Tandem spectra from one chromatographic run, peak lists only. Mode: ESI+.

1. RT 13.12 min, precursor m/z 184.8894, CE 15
145.0762:100 124.9452:95 148.0883:94 105.0716:72 117.0584:59

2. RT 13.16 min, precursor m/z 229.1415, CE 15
229.1405:100 146.1150:73 148.0917:62 158.0980:57 114.0384:49 148.0848:46 149.0889:45 208.2442:45 147.1360:42 113.1495:42 186.0436:39 174.8456:38 166.9292:37 174.0894:37 128.8572:36 198.9272:36 124.1635:35 184.2011:35 189.1178:35 210.1314:33 109.0219:32 173.0418:32 123.9845:31 133.0791:31 154.1557:31 165.0665:31 200.1444:31 197.9148:26 215.1230:25 180.9226:24 117.0473:23 129.0430:23 137.0952:23 142.1437:23 223.7817:23 175.1089:23

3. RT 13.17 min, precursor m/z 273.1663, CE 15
273.1683:100 198.9292:32 232.0828:30 163.0972:26 204.0114:24 157.0889:21 124.0867:20 180.8653:18 196.1073:18 215.0804:17 180.0806:16 251.7693:15 179.1169:15 248.1240:15 217.1530:14 215.0868:13 100.0607:13 204.1487:12 106.0652:12 189.1862:11 189.1505:10 172.0886:10

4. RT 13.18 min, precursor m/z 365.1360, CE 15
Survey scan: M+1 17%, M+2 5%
365.1327:100 365.1383:55 162.0689:49 257.1213:42 341.1435:42 309.1559:39 337.1312:39 125.1485:37 325.0446:37 333.3338:25 361.9138:25 158.0946:24 235.9909:24 325.1758:24 307.1653:21

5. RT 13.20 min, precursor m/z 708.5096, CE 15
495.2651:100 380.7427:89 614.0997:76 216.9268:68 507.8589:63 216.9169:52 444.9121:51 495.2717:50 242.9275:49 505.8544:48 670.9750:45 376.1171:39 446.8150:39 158.9661:37 175.9538:35 226.9552:35 301.0273:34 126.9074:32 259.9166:32 439.1388:32 155.0652:30 290.9993:30 439.1891:30 553.3403:30 341.3062:28 595.2664:28 663.4583:28 148.0362:27 206.8897:27 371.1580:27 224.8676:25 284.9777:25 123.9401:24 234.8904:24 337.8530:24 436.0270:24

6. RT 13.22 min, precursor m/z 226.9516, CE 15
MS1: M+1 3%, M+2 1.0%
148.0859:100 107.9341:81 159.0944:57 118.0630:56 223.9557:52 185.1888:45 212.1167:45 118.8696:43 198.0175:41 108.0381:40 161.0937:40 179.0555:40 198.0986:38 124.0927:36 153.9507:36 194.0578:36 176.1646:35 193.0478:35 145.0881:33 151.1886:33 189.8880:33 124.8817:32 205.8542:32 100.9925:29 136.8592:29 148.9929:29 219.7680:29 182.9298:28 184.2268:28 198.1037:27 144.9092:27 150.9162:27 193.0586:27 120.0638:26 110.8660:25 168.0818:25

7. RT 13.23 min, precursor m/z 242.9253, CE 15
127.0637:100 130.0683:92 147.0262:89 124.0916:66 183.8661:66 181.0881:58 236.9704:55 128.9581:50 145.9326:47 164.0966:47 171.9247:47 195.8395:42 186.0996:39 214.1421:39

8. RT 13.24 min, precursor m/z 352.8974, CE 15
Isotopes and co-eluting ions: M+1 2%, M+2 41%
230.1418:100 148.0904:27 148.0863:19 232.1421:12 314.2216:11 231.1459:11 208.2262:9 151.1232:9 198.0555:8 267.0070:8 297.1381:8 213.1056:7 151.0860:7 267.9923:7 271.0959:7 309.2339:7 151.1117:6 283.1335:6 312.1225:6 172.0836:5 133.0851:5 184.8880:5 185.1140:5 251.1195:4 255.1217:4

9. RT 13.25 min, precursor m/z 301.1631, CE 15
248.1425:100 232.2072:91 189.0872:76 301.1652:76 290.2577:68 118.0676:62 253.1002:56 255.1557:56 215.1163:44 228.8177:41

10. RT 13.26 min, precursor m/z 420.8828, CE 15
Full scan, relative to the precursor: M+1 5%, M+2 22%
320.7925:100 158.9648:75 136.0454:53 202.0992:51 147.0160:45 159.0034:45 341.2785:40 159.9667:34 280.0992:34 226.9493:32 200.8660:30 287.0540:30 174.0794:26

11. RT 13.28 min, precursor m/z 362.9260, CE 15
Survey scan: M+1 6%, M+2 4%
262.8364:100 158.9656:86 116.9133:85 334.9153:84 327.7248:62 273.1326:57 289.7143:54 112.9752:53 324.1335:52 169.9379:51 208.8110:49 210.0148:49 337.1513:49 137.1271:47 281.7714:43 332.7345:43 118.8870:42 179.1522:39 198.9241:38 237.9387:38 286.2538:38 226.0360:37 228.9017:36 270.8042:36 165.1593:35 139.9348:34 270.8638:34 346.7028:34 148.1669:33 163.0784:33 181.8949:33 203.9981:33 209.1342:33 276.0801:33 302.9954:33 107.8814:32

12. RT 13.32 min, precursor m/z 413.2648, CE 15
371.1608:100 413.2672:77 140.0694:41 290.2903:33 124.0887:31 250.0811:28 317.0511:24 372.1675:20 146.0686:18 167.1034:18 293.9179:17 152.0825:16 210.9943:16 219.0597:16 344.9781:16 101.0699:15 317.0586:14 226.1028:13 127.0651:13 211.1531:13 301.1335:13 333.0829:13 159.9984:12 200.0952:12

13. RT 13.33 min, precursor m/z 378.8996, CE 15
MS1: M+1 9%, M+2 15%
216.1152:100 184.8868:95 236.1166:95 158.0718:67 230.1464:67 228.8461:64 302.1241:62 361.1803:60 304.1157:52 341.0242:52 194.9976:50 320.1720:50 238.1056:46 176.9348:45 239.1285:45 174.0734:43 232.0904:43 238.1131:41 215.1307:38 238.0986:38 255.1284:38 263.1189:38 363.1336:38 237.1178:36 339.1525:36

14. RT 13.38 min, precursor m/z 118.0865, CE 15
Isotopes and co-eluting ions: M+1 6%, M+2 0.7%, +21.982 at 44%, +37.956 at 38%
115.1717:100

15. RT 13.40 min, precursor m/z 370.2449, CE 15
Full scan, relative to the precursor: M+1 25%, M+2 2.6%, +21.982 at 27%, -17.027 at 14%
214.9173:100 116.9316:78 238.8343:72 225.8436:58 226.8739:57 190.8810:53 220.8363:51 177.8816:45 180.8641:43 213.8806:43 214.9218:42 170.9280:41 133.9351:40 276.8002:38 165.9086:37 181.9033:37 185.0934:37 284.0775:37 118.9617:36 132.9354:36 280.8548:36 215.9240:35 240.8418:35 228.2014:33 124.0866:31 338.8321:31 191.9634:30 241.9965:30 248.8939:30 278.8329:30 158.9086:29 192.9218:29 171.9046:27 195.8769:27 202.8673:27 234.8739:27

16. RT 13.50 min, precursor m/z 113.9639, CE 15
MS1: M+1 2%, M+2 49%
108.8767:100 108.9036:84 112.1113:79

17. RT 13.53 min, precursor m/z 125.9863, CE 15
112.2497:100

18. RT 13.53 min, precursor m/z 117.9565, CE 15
118.0891:100

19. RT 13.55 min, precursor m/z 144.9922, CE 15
108.8971:100 113.9635:78 138.1164:72 105.9549:64 124.9567:61 109.0648:53 132.9073:53

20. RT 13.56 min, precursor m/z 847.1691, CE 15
818.2019:100 328.3342:85 575.3677:52 645.7189:48 498.3643:44 796.4654:43 566.2216:42 609.9435:40 224.1093:34 818.7119:34 295.3399:33 445.1550:31 765.1553:31 136.0734:31 556.5924:30 841.0547:30 600.8846:29 397.1875:26 386.1997:25 699.2802:25 238.8668:23 340.9332:23 600.6973:23 676.3571:23 685.9698:23 798.2986:23 500.7747:22 615.6663:22 656.3566:22 816.4149:22 457.2473:21 519.2221:21 600.8452:21 230.8929:20 295.6777:20 596.2157:20

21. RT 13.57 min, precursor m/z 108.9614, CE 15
100.9579:100

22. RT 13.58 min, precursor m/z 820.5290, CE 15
404.2082:100 198.8725:54 564.3608:51 327.2026:29 675.9316:28 696.6056:28 668.9328:25 716.0880:25 742.6133:24 481.7523:23 593.0924:23 360.9283:21 566.6088:20 558.8565:18 689.9535:18 562.2596:16 573.0819:16 361.1166:16 336.2264:13 594.7449:13 696.5718:13 748.1618:13 599.0892:12 634.3002:12 516.7833:11

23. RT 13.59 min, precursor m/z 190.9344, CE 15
164.7661:100 126.5823:67 107.0499:62 145.0340:53 143.7166:46 114.5977:35 145.5091:35 108.0541:28

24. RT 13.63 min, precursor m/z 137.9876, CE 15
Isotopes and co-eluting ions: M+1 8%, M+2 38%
112.9057:100 104.1372:93 126.1574:78 102.9470:70 112.9787:67 103.0072:66 109.1049:63 125.9641:59 121.9085:56

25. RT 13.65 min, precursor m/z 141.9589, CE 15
120.1784:100

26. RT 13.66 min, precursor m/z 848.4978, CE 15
148.1254:100 283.9749:98 271.9891:87 355.7132:82 453.4113:70 535.2161:64 561.2289:55 653.5427:54 796.6843:54 812.5894:52 302.1129:51 682.7188:51 767.5535:46 159.9474:43 565.3129:43 795.3884:39 551.9329:37 480.7696:34 367.2310:30 551.9550:30 644.7176:30 276.1100:28 427.2880:28 630.1183:28 651.5361:28 747.5847:28 358.7490:27 680.0946:25 173.9031:22 182.0426:22 772.5012:22 776.0459:22

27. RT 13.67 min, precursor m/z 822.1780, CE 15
483.3633:100 591.7851:80 456.6619:66 658.2779:54 722.8724:52 662.7351:43 645.6293:41 574.8884:39 253.0193:37 713.2147:37 621.9657:36 202.9395:31 326.0118:30 340.1894:30 602.6293:28 402.7327:26 682.6193:26 592.5616:21 711.6696:21 763.4416:21 449.9473:20 532.9414:20 819.7297:18 497.4233:17 672.6046:17 768.4550:17 731.6203:16

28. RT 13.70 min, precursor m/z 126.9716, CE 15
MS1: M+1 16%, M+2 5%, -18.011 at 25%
109.9686:100 118.9194:47

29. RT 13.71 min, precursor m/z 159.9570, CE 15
160.2474:100

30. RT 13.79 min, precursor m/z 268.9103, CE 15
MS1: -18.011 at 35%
132.9029:100 204.9098:58 162.9131:55 264.8015:44 210.8830:42 150.1622:33 189.8711:33 174.8979:32 191.9215:31 209.9382:28 148.0857:28 148.9233:27 132.9077:26 149.9211:26 186.8804:24 100.8938:23 193.9157:23 212.8708:23 251.0963:23 150.9129:22 148.0006:21 133.9100:20 156.8933:20 219.8275:20 145.9145:18 149.9041:18 211.9392:18 249.8600:18 141.9106:17

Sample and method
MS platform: Waters SYNAPT G2-S
